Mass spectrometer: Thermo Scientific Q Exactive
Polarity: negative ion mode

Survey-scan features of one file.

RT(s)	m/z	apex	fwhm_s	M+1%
1022	500.978	2.5e5	2	-
1022	484.920	2.3e5	2	-
1022	520.974	2.3e5	3	-
1022	778.935	1.9e5	2	-
1022	532.983	1.4e6	27	-
1022	305.195	8.5e5	5	-
1022	180.038	5.5e5	10	-
1022	120.017	4.7e5	4	-
1022	295.089	2.5e5	1	-
1022	221.031	2.5e5	5	-
1022	83.025	2.4e5	3	-
1022	138.988	2.3e5	4	-
1022	557.953	2.3e5	4	-
1023	181.035	3.8e5	8	-
1023	412.967	3.0e5	10	-
1023	386.783	3.9e5	2	-
1023	171.028	2.3e5	5	-
1023	344.811	1.9e5	7	-
1023	722.951	1.9e5	4	-
1023	304.851	9.1e5	3	-
1023	141.965	4.4e5	6	-
1023	696.933	3.0e5	4	-
1023	180.931	2.7e5	9	-
1023	720.950	2.3e5	4	-
1023	262.874	2.0e5	7	-
1023	546.962	1.8e5	4	-
1024	89.024	1.4e6	32	-
1024	225.995	4.2e5	9	-
1024	505.472	2.9e5	5	-
1024	263.148	2.6e5	7	-
1024	345.219	2.4e5	3	-
1024	340.990	2.3e5	2	-
1024	213.086	8.9e5	16	-
1024	468.946	6.5e5	21	-
1024	265.075	3.9e5	7	-
1024	626.944	2.7e5	3	-
1024	534.982	2.7e5	3	-
1024	712.963	2.6e5	2	-
1024	137.028	2.4e5	12	-
1024	469.354	1.8e5	1	-
1025	82.003	4.9e5	2	-
1025	606.970	3.8e5	2	-
1025	365.964	3.3e5	9	-
1025	369.981	2.3e5	3	-
1025	803.962	2.2e5	2	-
1025	136.991	2.2e5	196	-
1025	598.955	9.4e5	13	-
1025	447.967	2.7e5	4	-
1025	529.970	2.6e5	3	-
1025	262.877	2.4e5	3	-
1025	304.852	1.2e6	2	-
1025	386.781	6.0e5	2	-
1025	468.705	2.1e5	2	-
1025	226.028	2.1e5	4	-
1025	197.049	8.0e5	10	-
1025	643.979	1.9e5	2	-
1026	78.959	1.5e6	3	-
1026	143.108	2.3e5	5	-
1026	673.974	2.9e5	2	-
1026	631.967	2.5e5	2	-
1026	722.459	2.3e5	4	-
1026	504.971	8.3e5	13	-
1026	222.890	5.8e5	4	-
1026	304.817	5.0e5	4	-
1026	307.998	3.4e5	4	-
1026	511.026	3.1e5	3	-
1026	263.149	2.8e5	4	-
1026	74.024	2.7e5	2	-
1026	386.732	2.4e5	3	-
1026	377.092	2.2e5	4	-
1026	615.956	1.8e5	3	-
1027	305.196	1.5e6	3	6
1027	387.273	7.4e5	4	-
1027	553.960	3.8e5	4	-
1027	345.221	2.1e5	3	-
1027	157.054	1.9e5	2	-
1027	512.958	2.5e5	2	-
1027	710.971	2.1e5	4	-
1027	680.958	1.3e6	28	-
1027	305.231	4.7e5	2	-
1027	463.969	4.3e5	3	-
1027	390.001	4.0e5	5	-
1027	639.956	3.2e5	5	-
1028	471.985	3.1e5	6	-
1028	97.027	2.7e5	2	-
1028	203.033	2.5e5	2	-
1028	884.955	2.3e5	2	-
1028	98.025	2.1e5	2	-
1028	774.941	1.9e5	2	-
1028	222.893	7.3e5	6	-
1028	469.359	3.1e5	3	-
1028	520.973	2.8e5	3	-
1028	674.951	2.6e5	2	-
1028	550.950	6.6e5	20	-
1028	386.943	5.0e5	14	-
1028	630.960	4.1e5	7	-
1028	565.970	3.2e5	4	-
1028	845.961	2.5e5	2	-
1028	411.992	1.0e6	46	32
1028	141.966	6.0e5	8	-
1028	606.998	3.6e5	3	-
1028	524.967	3.5e5	3	-
1028	344.812	2.4e5	4	-
1028	156.928	2.1e5	4	-
1029	78.959	1.2e6	3	-
1029	468.703	3.8e5	8	-
1029	927.966	2.7e5	5	-
1029	557.953	2.7e5	4	-
1029	636.464	2.6e5	6	-
1029	563.515	2.4e5	2	-
1029	122.022	7.5e5	32	-
1029	223.149	6.5e5	8	-
1029	624.973	2.4e5	5	-
1029	521.969	3.5e5	5	-
1029	180.932	3.3e5	5	-
1029	98.975	3.0e5	5	-
1029	262.877	2.9e5	5	-
1029	387.323	2.9e5	2	-
1029	201.020	2.5e5	8	-
1030	562.971	4.7e5	3	-
1030	645.475	2.7e5	5	-
1030	524.939	2.1e5	2	-
1030	386.782	9.6e5	8	-
1030	780.502	3.8e5	2	-
1030	688.975	3.5e5	2	-
1030	222.893	7.6e5	2	-
1030	304.820	6.0e5	4	-
1030	463.969	3.5e5	2	-
1031	505.472	3.1e5	1	-
1031	140.009	2.8e5	4	-
1031	283.961	2.3e5	2	-
1031	124.002	1.9e5	18	-
1031	646.017	3.1e5	3	-
1031	307.003	2.9e5	1	-
1031	628.966	2.7e5	3	-
1031	586.975	1.3e6	17	37
1031	545.972	1.1e6	15	35
1031	632.952	5.9e5	23	-
1031	554.490	3.6e5	4	-
1031	494.995	3.5e5	4	-
1031	295.089	2.8e5	3	-
1031	99.038	2.7e5	6	-
1032	83.025	5.9e5	1	-
1032	365.964	3.9e5	10	-
1032	781.001	3.4e5	2	-
1032	681.962	3.0e5	3	-
1032	759.965	2.9e5	1	-
1032	570.960	2.5e5	3	-
1032	626.944	2.5e5	5	-
1032	604.476	2.0e5	3	-
1032	141.147	7.2e5	2	-
1032	534.981	2.5e5	5	-
1032	125.993	2.3e5	8	-
1032	78.959	1.3e6	8	-
1032	222.892	7.9e5	3	-
1032	554.991	3.3e5	2	-
1032	684.951	2.7e5	2	-
1032	763.462	2.6e5	5	-
1032	669.977	2.5e5	5	-
1032	726.979	2.5e5	2	-
1032	674.950	2.5e5	2	-
1032	118.970	7.2e5	19	-
1032	541.979	5.8e5	1	-
1032	624.483	5.1e5	2	-
1032	362.982	4.1e5	5	-
1032	544.940	3.8e5	2	-
1032	386.734	3.8e5	9	-
1032	655.959	3.5e5	1	-
1032	944.008	2.8e5	2	-
1032	331.000	2.7e5	2	-
1032	282.975	2.5e5	6	-
1032	606.943	2.5e5	2	-
1032	345.220	2.2e5	6	-
1033	127.997	1.2e6	20	-
1033	576.973	6.8e5	19	-
1033	565.970	3.3e5	2	-
1033	157.054	2.5e5	2	-
1033	139.730	3.2e5	5	-
1033	811.947	2.3e5	3	-
1033	82.003	6.4e5	9	-
1033	822.980	6.0e5	5	-
1033	833.484	4.6e5	2	-
1033	576.999	4.4e5	6	-
1033	647.972	4.3e5	2	-
1033	800.968	2.7e5	4	-
1033	358.954	2.1e5	2	-
1034	628.477	5.0e5	8	-
1034	838.045	4.4e5	1	-
1034	878.962	3.7e5	3	-
1034	181.087	3.0e5	6	-
1034	424.983	2.8e5	2	-
1034	858.010	2.7e5	2	-
1034	658.976	1.0e6	33	-
1034	788.491	5.2e5	2	-
1034	759.965	2.8e5	2	-
1034	181.035	2.3e5	2	-
1034	614.986	1.4e6	40	-
1034	669.479	7.9e5	3	-
1034	142.074	6.7e5	7	-
1034	265.017	5.6e5	8	-
